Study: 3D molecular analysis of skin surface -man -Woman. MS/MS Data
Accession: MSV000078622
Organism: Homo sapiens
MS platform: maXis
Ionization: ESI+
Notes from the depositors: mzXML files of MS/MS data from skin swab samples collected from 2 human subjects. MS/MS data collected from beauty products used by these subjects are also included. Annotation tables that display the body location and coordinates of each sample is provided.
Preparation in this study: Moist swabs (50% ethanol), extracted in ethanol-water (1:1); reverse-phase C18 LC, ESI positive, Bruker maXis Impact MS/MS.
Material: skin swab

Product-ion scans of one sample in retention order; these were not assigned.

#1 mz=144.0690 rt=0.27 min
110.016 / 32.7% | 129.022 / 10.2% | 130.094 / 15.1% | 142.055 / 13.7% | 144.068 / 100.0%

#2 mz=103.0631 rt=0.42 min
102.057 / 22.4% | 103.061 / 100.0% | 103.198 / 9.3%

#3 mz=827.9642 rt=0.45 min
188.072 / 14.9% | 196.879 / 20.2% | 212.913 / 14.9% | 347.115 / 15.6% | 352.949 / 15.6% | 486.313 / 15.2% | 527.144 / 15.2% | 538.190 / 22.7% | 585.052 / 17.7% | 664.110 / 16.0% | 700.670 / 16.3% | 825.963 / 100.0% | 826.163 / 14.5% | 827.963 / 58.5%

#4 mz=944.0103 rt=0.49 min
115.094 / 82.7% | 156.957 / 73.1% | 171.055 / 84.6% | 183.078 / 76.9% | 301.705 / 73.1% | 351.989 / 78.9% | 492.785 / 63.5% | 545.812 / 59.6% | 601.070 / 76.9% | 664.084 / 65.4% | 766.921 / 84.6% | 798.781 / 75.0% | 806.037 / 100.0% | 936.030 / 88.4%

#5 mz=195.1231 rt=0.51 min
115.049 / 41.7% | 124.966 / 18.5% | 128.993 / 28.7% | 154.987 / 100.0% | 164.980 / 49.1% | 169.976 / 42.6% | 171.044 / 44.4% | 173.028 / 44.4% | 177.128 / 50.9% | 193.102 / 24.1%

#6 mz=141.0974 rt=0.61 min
110.021 / 25.9% | 121.042 / 40.7% | 121.977 / 42.6% | 122.956 / 26.9% | 127.962 / 34.3% | 139.051 / 100.0% | 139.094 / 43.5%

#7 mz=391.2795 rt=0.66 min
82.017 / 28.2% | 113.140 / 26.6% | 121.035 / 32.2% | 149.029 / 100.0% | 167.040 / 65.0% | 251.065 / 29.4% | 261.157 / 23.2% | 263.032 / 26.6% | 280.156 / 26.0% | 287.166 / 24.3% | 300.117 / 32.8% | 323.153 / 23.7% | 346.885 / 28.2% | 371.201 / 27.7%

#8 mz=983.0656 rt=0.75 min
325.975 / 23.4% | 403.872 / 24.8% | 530.498 / 28.5% | 530.925 / 22.6% | 599.017 / 29.9% | 662.495 / 27.7% | 705.842 / 21.9% | 707.329 / 26.3% | 847.325 / 38.0% | 921.788 / 31.4% | 922.007 / 100.0% | 923.003 / 22.6% | 943.974 / 19.0% | 972.603 / 19.0%

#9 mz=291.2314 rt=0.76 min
128.993 / 66.1% | 140.117 / 100.0% | 142.128 / 80.4% | 160.142 / 92.9% | 161.060 / 66.1% | 165.057 / 76.8% | 167.042 / 73.2% | 177.109 / 82.1% | 227.083 / 69.6% | 263.019 / 89.3% | 272.272 / 66.1% | 273.220 / 94.6% | 289.081 / 58.9% | 289.211 / 85.7%

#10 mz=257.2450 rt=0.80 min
109.071 / 26.6% | 147.186 / 23.4% | 171.146 / 30.3% | 185.003 / 25.5% | 191.182 / 22.3% | 193.138 / 34.6% | 213.972 / 22.3% | 219.037 / 25.0% | 223.050 / 22.3% | 237.235 / 22.3% | 239.146 / 65.4% | 239.168 / 25.0% | 241.190 / 24.5% | 257.248 / 100.0%

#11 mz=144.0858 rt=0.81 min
99.084 / 16.0% | 103.966 / 96.0% | 117.075 / 100.0% | 119.075 / 84.0% | 125.106 / 84.0%

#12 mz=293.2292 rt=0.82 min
102.067 / 48.0% | 135.019 / 59.4% | 160.137 / 100.0% | 204.018 / 52.1% | 206.996 / 63.5% | 211.125 / 51.0% | 231.885 / 54.2% | 257.143 / 52.1% | 259.151 / 53.1% | 272.105 / 56.3% | 275.249 / 59.4% | 277.131 / 60.5% | 291.137 / 49.0% | 291.218 / 83.4%

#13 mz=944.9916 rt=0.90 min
122.892 / 57.9% | 188.072 / 71.9% | 420.082 / 68.4% | 456.927 / 66.6% | 665.876 / 70.2% | 688.873 / 57.9% | 717.560 / 100.0% | 743.394 / 80.7% | 743.459 / 75.4% | 745.892 / 77.2% | 819.011 / 80.7% | 836.009 / 82.4% | 911.600 / 59.6% | 944.981 / 84.2%

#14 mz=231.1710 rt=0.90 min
93.900 / 29.5% | 101.951 / 27.1% | 119.099 / 37.4% | 140.990 / 25.3% | 167.078 / 28.9% | 178.125 / 29.5% | 183.113 / 34.9% | 187.129 / 30.7% | 190.964 / 25.9% | 211.111 / 26.5% | 212.063 / 31.3% | 212.998 / 31.9% | 229.124 / 100.0% | 231.169 / 30.7%

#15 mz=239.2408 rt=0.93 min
109.071 / 75.0% | 111.086 / 66.7% | 115.062 / 83.3% | 138.073 / 77.1% | 152.944 / 27.1% | 154.842 / 47.9% | 170.979 / 72.9% | 176.070 / 56.3% | 182.094 / 85.4% | 188.930 / 100.0% | 205.080 / 47.9% | 221.880 / 93.7% | 237.112 / 87.5%

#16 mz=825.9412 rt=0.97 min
183.914 / 65.7% | 252.941 / 82.1% | 301.816 / 100.0% | 313.893 / 74.7% | 335.901 / 80.6% | 449.913 / 70.2% | 455.961 / 73.1% | 469.922 / 74.7% | 471.950 / 71.6% | 496.601 / 74.7% | 559.963 / 79.1% | 581.932 / 67.2% | 713.057 / 77.6% | 789.013 / 71.6%

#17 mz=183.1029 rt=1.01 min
102.065 / 6.6% | 125.991 / 6.1% | 134.036 / 6.7% | 141.963 / 41.1% | 143.966 / 7.3% | 144.997 / 5.9% | 146.065 / 13.4% | 146.998 / 6.0% | 152.052 / 8.0% | 159.978 / 8.3% | 165.991 / 7.8% | 166.094 / 6.0% | 167.074 / 10.9% | 183.103 / 100.0%

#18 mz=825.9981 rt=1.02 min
205.097 / 66.2% | 207.934 / 73.0% | 234.920 / 62.2% | 245.908 / 67.6% | 250.923 / 55.4% | 299.924 / 60.8% | 335.902 / 59.5% | 339.933 / 54.1% | 357.375 / 68.9% | 448.846 / 63.5% | 449.909 / 54.1% | 693.941 / 93.3% | 703.112 / 60.8% | 822.018 / 100.0%

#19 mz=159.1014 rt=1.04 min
95.005 / 57.6% | 97.975 / 51.1% | 110.956 / 5.4% | 113.971 / 27.2% | 117.062 / 100.0% | 135.955 / 33.7% | 141.091 / 52.2% | 141.108 / 37.0% | 141.963 / 46.7% | 142.946 / 38.0% | 143.928 / 17.4% | 144.098 / 37.0% | 157.089 / 84.8% | 159.098 / 41.3%

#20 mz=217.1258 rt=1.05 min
108.942 / 40.7% | 141.025 / 81.5% | 157.059 / 68.5% | 174.997 / 100.0% | 189.034 / 72.2% | 193.004 / 66.7% | 199.948 / 88.9% | 215.126 / 98.1%

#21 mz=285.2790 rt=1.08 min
113.066 / 16.1% | 143.129 / 14.0% | 194.970 / 13.7% | 202.098 / 14.3% | 212.020 / 17.6% | 212.176 / 13.7% | 225.254 / 15.2% | 240.998 / 23.0% | 251.204 / 14.9% | 265.147 / 13.7% | 270.931 / 13.1% | 283.260 / 19.1% | 283.303 / 15.2% | 285.278 / 100.0%

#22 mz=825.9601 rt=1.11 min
145.960 / 18.1% | 164.919 / 17.4% | 170.975 / 17.4% | 183.105 / 15.4% | 244.885 / 17.1% | 244.950 / 17.4% | 265.910 / 15.7% | 344.968 / 13.6% | 449.930 / 15.7% | 581.939 / 15.4% | 616.943 / 14.0% | 622.889 / 15.0% | 649.214 / 15.0% | 825.962 / 100.0%

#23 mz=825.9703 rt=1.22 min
148.903 / 21.4% | 213.122 / 16.0% | 261.003 / 17.5% | 300.672 / 24.1% | 521.807 / 13.2% | 532.871 / 13.2% | 556.929 / 14.4% | 572.022 / 12.8% | 646.857 / 14.4% | 658.562 / 15.2% | 715.924 / 12.5% | 778.488 / 18.7% | 823.579 / 23.0% | 825.963 / 100.0%

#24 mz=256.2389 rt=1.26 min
80.977 / 62.5% | 125.101 / 90.6% | 137.139 / 26.6% | 163.142 / 18.8% | 186.987 / 56.2% | 187.033 / 100.0% | 203.038 / 43.8% | 206.207 / 43.8% | 219.214 / 29.7% | 240.159 / 81.2%

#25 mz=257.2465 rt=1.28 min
128.957 / 39.1% | 133.093 / 55.7% | 139.115 / 40.0% | 169.023 / 40.0% | 175.000 / 48.7% | 178.926 / 43.5% | 198.995 / 44.3% | 212.009 / 46.1% | 219.038 / 46.1% | 219.208 / 40.0% | 232.098 / 40.9% | 237.118 / 39.1% | 239.156 / 100.0% | 257.249 / 91.3%

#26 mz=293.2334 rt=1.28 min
94.076 / 46.6% | 142.129 / 52.2% | 160.135 / 100.0% | 177.046 / 46.6% | 181.091 / 40.9% | 200.999 / 57.9% | 204.940 / 59.1% | 220.179 / 37.5% | 228.904 / 54.5% | 232.929 / 48.8% | 245.159 / 51.1% | 251.052 / 46.6% | 273.214 / 73.8% | 291.175 / 48.8%

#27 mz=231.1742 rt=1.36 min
99.054 / 63.9% | 105.038 / 33.0% | 128.970 / 54.6% | 170.982 / 30.9% | 171.990 / 21.7% | 175.034 / 52.6% | 187.134 / 42.3% | 190.965 / 100.0% | 199.102 / 34.0% | 201.047 / 41.2% | 213.076 / 48.5% | 229.123 / 89.7%

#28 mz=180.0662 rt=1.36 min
84.941 / 97.9% | 131.005 / 83.7% | 139.971 / 93.9% | 141.058 / 93.9% | 141.964 / 100.0% | 143.880 / 59.2% | 155.080 / 85.7% | 159.970 / 42.8% | 168.961 / 95.9% | 178.032 / 63.3% | 178.053 / 93.9%

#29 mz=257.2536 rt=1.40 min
142.041 / 57.6% | 149.141 / 52.2% | 168.039 / 57.6% | 174.994 / 58.7% | 199.102 / 66.3% | 213.922 / 47.8% | 215.027 / 48.9% | 220.214 / 47.8% | 223.133 / 48.9% | 239.047 / 50.0% | 239.150 / 87.0% | 239.228 / 54.3% | 255.273 / 64.1% | 257.250 / 100.0%

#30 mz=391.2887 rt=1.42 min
114.063 / 44.6% | 133.988 / 34.5% | 149.028 / 100.0% | 150.029 / 34.5% | 167.044 / 42.7% | 168.046 / 34.5% | 185.892 / 32.7% | 213.108 / 27.3% | 259.093 / 40.0% | 333.023 / 27.3% | 333.175 / 23.6% | 349.198 / 23.6% | 360.082 / 50.9% | 369.217 / 33.6%

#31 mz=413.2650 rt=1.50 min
114.107 / 24.5% | 207.928 / 23.8% | 308.249 / 27.1% | 310.009 / 26.5% | 313.996 / 25.2% | 344.247 / 20.5% | 349.198 / 21.2% | 355.005 / 26.5% | 370.273 / 27.8% | 371.216 / 33.1% | 374.086 / 27.1% | 390.215 / 31.8% | 411.357 / 17.9% | 413.263 / 100.0%

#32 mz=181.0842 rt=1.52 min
88.965 / 28.9% | 97.978 / 49.6% | 99.054 / 50.4% | 123.086 / 32.2% | 133.011 / 35.5% | 138.965 / 35.5% | 141.103 / 44.6% | 141.964 / 79.3% | 142.963 / 37.2% | 142.984 / 45.5% | 146.942 / 26.4% | 155.068 / 38.8% | 159.975 / 38.8% | 181.083 / 100.0%

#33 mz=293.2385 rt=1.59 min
123.064 / 33.1% | 157.131 / 33.9% | 160.138 / 100.0% | 163.997 / 35.4% | 169.005 / 33.1% | 177.014 / 45.7% | 204.988 / 33.1% | 222.120 / 41.7% | 235.051 / 41.7% | 247.067 / 35.4% | 247.115 / 41.0% | 273.080 / 37.0% | 275.166 / 38.6% | 275.295 / 34.7%

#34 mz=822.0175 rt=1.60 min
181.112 / 73.2% | 220.944 / 66.1% | 227.930 / 80.4% | 264.895 / 85.7% | 363.944 / 100.0% | 405.902 / 83.9% | 412.921 / 67.9% | 414.301 / 91.1% | 456.943 / 80.4% | 474.938 / 73.2% | 522.293 / 66.1% | 561.928 / 71.4% | 674.908 / 82.1% | 693.933 / 75.0%

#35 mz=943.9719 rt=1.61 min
274.015 / 69.0% | 392.806 / 70.9% | 454.950 / 98.2% | 483.880 / 100.0% | 569.227 / 65.5% | 656.490 / 100.0% | 660.085 / 63.6% | 663.002 / 81.8% | 679.938 / 65.5% | 738.826 / 70.9% | 803.395 / 72.7% | 837.321 / 83.6% | 912.181 / 54.5% | 923.305 / 87.3%

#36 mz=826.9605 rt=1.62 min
183.914 / 72.6% | 185.911 / 96.8% | 245.075 / 71.0% | 245.891 / 93.6% | 265.896 / 67.7% | 359.900 / 67.7% | 469.911 / 67.7% | 513.768 / 74.2% | 563.926 / 67.7% | 588.875 / 74.2% | 656.036 / 67.7% | 657.709 / 72.6% | 673.926 / 100.0% | 763.396 / 80.7%

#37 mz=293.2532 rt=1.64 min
77.089 / 41.0% | 139.042 / 33.1% | 140.112 / 36.0% | 160.138 / 100.0% | 161.150 / 30.2% | 165.059 / 32.4% | 190.097 / 34.5% | 229.139 / 37.4% | 233.084 / 33.8% | 234.106 / 31.7% | 247.063 / 29.5% | 247.104 / 40.3% | 248.116 / 30.2% | 273.228 / 28.8%

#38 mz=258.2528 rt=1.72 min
177.984 / 63.1% | 178.128 / 71.1% | 196.103 / 50.0% | 204.115 / 54.0% | 208.031 / 73.7% | 215.030 / 42.1% | 222.120 / 71.1% | 237.213 / 48.7% | 238.238 / 85.5% | 239.234 / 19.7% | 240.154 / 63.1% | 256.266 / 39.5% | 258.256 / 100.0%

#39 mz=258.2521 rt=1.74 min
125.070 / 46.4% | 151.983 / 71.0% | 181.096 / 58.0% | 184.930 / 59.4% | 187.069 / 36.2% | 187.175 / 27.5% | 196.139 / 50.7% | 207.134 / 62.3% | 215.205 / 49.3% | 219.993 / 59.4% | 239.148 / 26.1% | 241.137 / 66.7% | 243.240 / 47.8% | 256.263 / 100.0%

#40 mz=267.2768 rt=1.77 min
95.092 / 52.2% | 115.081 / 41.1% | 173.015 / 100.0% | 175.115 / 44.4% | 176.067 / 63.3% | 177.017 / 48.9% | 207.117 / 51.1% | 231.204 / 53.3% | 233.224 / 50.0% | 234.036 / 46.7% | 248.249 / 48.9% | 249.029 / 61.1% | 251.238 / 44.4% | 251.989 / 43.3%

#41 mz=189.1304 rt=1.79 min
120.983 / 42.1% | 135.013 / 41.1% | 143.075 / 31.6% | 144.964 / 43.2% | 145.050 / 58.9% | 145.933 / 37.9% | 147.984 / 49.5% | 149.974 / 100.0% | 155.016 / 40.0% | 155.112 / 41.1% | 167.984 / 52.6% | 172.790 / 6.3% | 173.122 / 48.4% | 177.014 / 68.4%

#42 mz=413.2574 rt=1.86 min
186.095 / 75.9% | 222.966 / 85.2% | 258.846 / 87.1% | 274.259 / 92.6% | 281.110 / 61.1% | 336.839 / 64.8% | 369.997 / 96.3% | 373.247 / 74.1% | 374.062 / 100.0% | 374.228 / 74.1% | 377.241 / 72.2% | 386.238 / 68.5% | 397.938 / 81.5% | 411.332 / 87.1%

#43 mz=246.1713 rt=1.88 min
187.098 / 13.9% | 193.013 / 12.0% | 203.018 / 10.8% | 207.137 / 17.9% | 208.045 / 13.0% | 214.062 / 10.8% | 217.967 / 13.0% | 219.011 / 15.1% | 227.179 / 11.4% | 246.169 / 100.0%

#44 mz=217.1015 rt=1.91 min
98.967 / 24.4% | 102.057 / 20.7% | 107.939 / 20.7% | 117.068 / 25.9% | 129.982 / 24.4% | 139.045 / 22.8% | 144.087 / 56.0% | 145.093 / 54.9% | 165.098 / 21.2% | 167.925 / 19.7% | 174.996 / 22.8% | 183.106 / 44.6% | 184.117 / 29.5% | 217.103 / 100.0%

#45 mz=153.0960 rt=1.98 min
109.604 / 100.0% | 121.554 / 32.1%

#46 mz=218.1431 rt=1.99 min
104.055 / 25.4% | 123.086 / 33.3% | 125.101 / 20.9% | 127.081 / 28.2% | 144.085 / 67.2% | 158.066 / 21.5% | 167.116 / 23.7% | 177.056 / 26.6% | 181.091 / 27.7% | 183.110 / 100.0% | 184.108 / 28.2% | 185.119 / 24.8% | 199.095 / 51.4% | 201.115 / 43.5%

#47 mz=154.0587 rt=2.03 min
98.021 / 78.8% | 111.048 / 47.0% | 111.964 / 56.1% | 118.050 / 81.8% | 132.028 / 66.7% | 137.106 / 69.7% | 143.027 / 84.9% | 145.055 / 100.0% | 152.047 / 43.9%

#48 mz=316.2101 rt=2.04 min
102.103 / 6.2% | 124.994 / 6.3% | 199.152 / 6.9% | 201.120 / 7.0% | 235.137 / 6.3% | 260.720 / 6.9% | 279.229 / 6.5% | 281.097 / 6.1% | 293.094 / 8.0% | 296.008 / 9.4% | 310.661 / 7.0% | 314.137 / 6.7% | 314.225 / 6.5% | 316.212 / 100.0%

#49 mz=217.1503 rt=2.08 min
76.050 / 32.8% | 99.052 / 37.6% | 100.998 / 30.4% | 109.110 / 28.8% | 165.093 / 25.6% | 171.980 / 32.0% | 174.999 / 37.6% | 175.071 / 33.6% | 179.981 / 42.4% | 181.088 / 29.6% | 181.126 / 34.4% | 183.103 / 100.0% | 189.102 / 32.0% | 200.139 / 43.2%

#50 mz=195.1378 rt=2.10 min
99.088 / 53.5% | 109.042 / 24.4% | 110.079 / 50.0% | 124.117 / 38.4% | 135.089 / 44.2% | 135.124 / 51.1% | 138.072 / 100.0% | 139.078 / 46.5% | 147.981 / 41.8% | 152.062 / 62.8% | 168.080 / 59.3% | 172.118 / 24.4% | 174.973 / 61.6% | 182.142 / 47.7%

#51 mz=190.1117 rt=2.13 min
102.968 / 41.6% | 105.013 / 35.2% | 114.980 / 32.0% | 139.085 / 40.8% | 139.983 / 37.6% | 144.109 / 100.0% | 144.952 / 42.4% | 145.110 / 61.6% | 149.966 / 30.4% | 150.969 / 30.4% | 151.053 / 50.4% | 153.094 / 29.6% | 153.131 / 33.6% | 190.108 / 40.0%

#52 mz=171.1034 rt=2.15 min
95.099 / 21.9% | 110.048 / 26.2% | 113.079 / 16.7% | 125.068 / 29.1% | 133.013 / 22.9% | 136.178 / 21.4% | 138.007 / 24.8% | 141.076 / 24.3% | 152.966 / 23.8% | 154.130 / 18.1% | 163.132 / 17.6% | 169.058 / 15.2% | 171.103 / 100.0%

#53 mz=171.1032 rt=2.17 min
105.078 / 12.8% | 115.064 / 19.4% | 125.061 / 21.6% | 128.106 / 9.6% | 128.954 / 9.0% | 137.064 / 13.7% | 141.058 / 9.6% | 151.089 / 9.6% | 154.061 / 12.3% | 154.127 / 11.2% | 168.865 / 9.0% | 169.048 / 15.6% | 169.090 / 8.7% | 171.103 / 100.0%

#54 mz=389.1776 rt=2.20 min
149.027 / 46.1% | 150.029 / 28.0% | 158.096 / 25.4% | 167.039 / 27.5% | 180.936 / 29.0% | 185.087 / 22.8% | 279.163 / 47.1% | 314.049 / 23.8% | 328.899 / 31.1% | 349.774 / 24.4% | 357.059 / 32.1% | 372.198 / 23.3% | 387.213 / 44.0% | 389.177 / 100.0%

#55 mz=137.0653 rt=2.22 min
95.096 / 33.3% | 115.975 / 30.6% | 120.052 / 26.4% | 122.042 / 52.8% | 137.064 / 100.0%

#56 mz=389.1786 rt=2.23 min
133.038 / 21.5% | 149.027 / 40.1% | 150.034 / 20.3% | 159.121 / 17.3% | 162.081 / 17.7% | 164.076 / 23.2% | 167.034 / 18.1% | 213.107 / 17.3% | 254.158 / 17.3% | 275.150 / 20.3% | 343.088 / 21.9% | 344.753 / 19.4% | 373.132 / 18.6% | 389.176 / 100.0%

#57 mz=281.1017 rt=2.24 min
135.121 / 56.6% | 140.990 / 51.8% | 156.964 / 50.6% | 167.054 / 62.6% | 191.135 / 56.6% | 193.044 / 54.2% | 219.140 / 48.2% | 221.071 / 49.4% | 260.058 / 54.2% | 263.087 / 100.0% | 268.068 / 73.5% | 269.070 / 68.7% | 277.160 / 62.6% | 279.122 / 51.8%

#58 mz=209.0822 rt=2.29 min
98.994 / 28.2% | 107.056 / 28.8% | 132.832 / 27.1% | 135.091 / 30.6% | 151.116 / 32.3% | 169.124 / 27.1% | 172.947 / 26.5% | 173.138 / 27.6% | 179.069 / 25.3% | 181.059 / 22.4% | 189.088 / 26.5% | 195.129 / 29.4% | 207.079 / 27.1% | 209.081 / 100.0%

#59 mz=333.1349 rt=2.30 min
115.964 / 35.8% | 122.046 / 36.5% | 123.051 / 39.4% | 137.066 / 100.0% | 138.068 / 38.0% | 165.070 / 61.3% | 167.076 / 97.1% | 185.003 / 37.2% | 188.072 / 67.1% | 195.112 / 36.5% | 218.108 / 37.2% | 226.091 / 42.3% | 272.115 / 43.8% | 303.128 / 51.8%

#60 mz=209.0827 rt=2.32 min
153.089 / 27.9% | 162.003 / 37.2% | 166.086 / 26.4% | 167.021 / 14.7% | 171.016 / 28.7% | 194.079 / 36.4% | 207.062 / 27.1% | 207.096 / 31.8% | 209.083 / 100.0%
